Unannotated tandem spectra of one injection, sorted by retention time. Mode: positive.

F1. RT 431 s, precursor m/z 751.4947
strong (>30%): 751.4976
medium (5-30%): 509.2330 447.3335 102.0669 468.9216 726.1473 409.1797 449.2309 384.1796 421.1995

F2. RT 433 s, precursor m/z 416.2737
strong (>30%): 416.2748
medium (5-30%): 414.3303 133.0855 210.1133 183.0561 318.1999 269.1763 89.0622 177.1154 385.0039

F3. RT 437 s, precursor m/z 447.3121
strong (>30%): 175.1343 99.0806 117.0925 157.1238 233.1769 81.0320 215.1647 429.2870 291.2192
medium (5-30%): 158.1259

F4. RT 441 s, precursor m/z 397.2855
strong (>30%): 117.0911 175.1322 173.1532 115.1119
medium (5-30%): 81.0317 233.1738 101.0968 291.2162 231.1932 176.1349

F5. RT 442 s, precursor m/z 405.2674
strong (>30%): 405.2686
medium (5-30%): 203.1115 347.1785 232.1317 173.1525 289.1316 115.1117 171.0338 117.0891 249.1012

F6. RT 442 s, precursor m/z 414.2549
strong (>30%): 247.0431 207.0340 305.0932 249.0650 307.0995 115.1171 190.9959 249.0534 207.0067 116.1162

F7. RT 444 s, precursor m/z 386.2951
strong (>30%): 117.0917 175.1339 233.1754 115.1121
medium (5-30%): 173.1533 99.0811 101.0962 115.0737 176.1371 349.2609

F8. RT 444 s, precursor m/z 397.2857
strong (>30%): 117.0913 173.1536 115.1133 175.1322 233.1774
medium (5-30%): 81.0343 291.2155 231.1989 234.1800 176.1381

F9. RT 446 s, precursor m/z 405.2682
strong (>30%): 405.2738 391.3444 115.1103 195.1221 141.1674 116.1207 132.9477 174.0517 231.0540 118.0904

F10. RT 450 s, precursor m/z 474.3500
strong (>30%): 157.1228 117.0920 99.0820 233.1765 175.1328
medium (5-30%): 81.0307 115.0756 215.1630 101.0975 158.1255

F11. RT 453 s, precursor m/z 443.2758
strong (>30%): 441.7731 443.2807 347.1350 247.0475 191.0210 209.0217
medium (5-30%): 249.0657 204.0921 115.1075 154.0606

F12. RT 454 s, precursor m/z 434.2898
strong (>30%): 434.2893 173.1530 115.1125
medium (5-30%): 203.1125 117.0906 289.1320 174.1577 231.0881 347.1735 173.0452

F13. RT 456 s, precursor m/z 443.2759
strong (>30%): 443.2749 305.0859 173.1535 207.0129 307.1106 249.0625 247.0490 189.0057 307.0895 420.1868

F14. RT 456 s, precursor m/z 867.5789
strong (>30%): 867.5838
medium (5-30%): 443.2746 444.2742 247.0400 541.2560 444.7799 657.3462
weak (<5%): 680.5894 453.8140 443.7313

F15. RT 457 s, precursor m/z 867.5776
strong (>30%): 867.5799
medium (5-30%): 481.2353 204.0860 320.1062 453.2661 445.2715 655.6546
weak (<5%): 293.2042 423.1877 443.2751

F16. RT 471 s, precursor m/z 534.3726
strong (>30%): 157.1224 117.0909 99.0805 233.1741 215.1642 175.1323 81.0312
medium (5-30%): 115.0764 291.2144 371.2388

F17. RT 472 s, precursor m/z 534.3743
strong (>30%): 157.1223 117.0912 99.0807 175.1317 233.1722 215.1649
medium (5-30%): 206.1381 115.0745 81.0314 273.2036

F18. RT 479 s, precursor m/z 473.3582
strong (>30%): 117.0916 175.1331 115.1124 173.1536
medium (5-30%): 233.1755 291.2170 115.0753 118.0949 101.0965 176.1363

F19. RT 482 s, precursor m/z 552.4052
strong (>30%): 117.0919 175.1309 157.1219 115.0774 233.1807 234.2982
medium (5-30%): 523.3875 299.3542 215.1646 101.0972

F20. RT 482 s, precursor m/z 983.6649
strong (>30%): 983.6660
medium (5-30%): 501.8228 501.3195 502.3069 504.3198 203.0918 825.2578 502.3471
weak (<5%): 307.0837 423.2007

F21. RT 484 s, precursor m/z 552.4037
strong (>30%): 117.0922 233.1741 157.1207 99.0814 115.0766 175.1331
medium (5-30%): 291.2155 215.1651 367.2726 176.1348

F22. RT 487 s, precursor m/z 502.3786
strong (>30%): 117.0910 175.1322 115.1119 173.1533
medium (5-30%): 233.1736 115.0759 291.2158 118.0932 101.0962 99.0811

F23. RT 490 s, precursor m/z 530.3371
strong (>30%): 530.3355 247.0486 115.1122 291.2146 189.0028
medium (5-30%): 207.0190 191.0169 154.0549 246.0750 309.0851

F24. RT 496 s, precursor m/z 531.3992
strong (>30%): 117.0910 115.1120 175.1336 173.1541
medium (5-30%): 291.2151 233.1739 115.0752 135.1049 231.1952 99.0817

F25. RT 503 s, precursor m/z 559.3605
strong (>30%): 173.1508 559.3651 115.1081 209.0295 291.2094 349.1979 174.0699 307.0807 210.0379 211.0348

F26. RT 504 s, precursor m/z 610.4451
strong (>30%): 157.1214 117.0924 99.0822 233.1751 175.1313
medium (5-30%): 293.2282 115.0774 292.2245 81.0672 117.1184

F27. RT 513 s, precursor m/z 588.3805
strong (>30%): 173.1566 588.3824 115.1111 209.0285 249.0625 407.3011
medium (5-30%): 579.3076 231.2046 586.7964 365.1407

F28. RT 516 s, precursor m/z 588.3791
strong (>30%): 117.0917 173.1530 115.1130 175.1315 233.1732 588.3849
medium (5-30%): 174.1568 115.0764 584.9102 349.2610

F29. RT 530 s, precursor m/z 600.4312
strong (>30%): 115.1126 173.1532 115.0756 117.0915 233.1738
medium (5-30%): 175.1304 231.1953 349.2593 101.0957 118.0971

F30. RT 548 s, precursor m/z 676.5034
strong (>30%): 117.0917 115.1127 173.1543 175.1328 233.1766
medium (5-30%): 291.2182 231.1953 101.0975 116.1158 159.1366

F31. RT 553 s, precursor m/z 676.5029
strong (>30%): 173.1539 117.0917 175.1322 115.1124 233.1749
medium (5-30%): 291.2165 115.0758 349.2583 231.1960 174.1564

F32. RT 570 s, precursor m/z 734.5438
strong (>30%): 117.0920 175.1330 173.1526 115.1122 233.1754
medium (5-30%): 231.1967 349.2611 101.0969 234.1777 115.0753

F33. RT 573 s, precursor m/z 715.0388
strong (>30%): 173.1530 115.1165 175.1343 159.1356 231.1992 117.0897 243.1812
medium (5-30%): 231.1689 270.2194 272.1937

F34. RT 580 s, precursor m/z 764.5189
strong (>30%): 764.5135 175.1304 117.0919 233.1719 231.1971 250.0644 115.0809 173.1573 407.3051
medium (5-30%): 581.4299

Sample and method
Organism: Homo sapiens
Mass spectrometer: maXis
Sample: method: reverse phase C18, positive ESI, Maxis Impact II; clinical group: healthy; time: Week 6; material: skin swab, armpit
Study: Lululemon clothes study
Tags: clothes, beauty
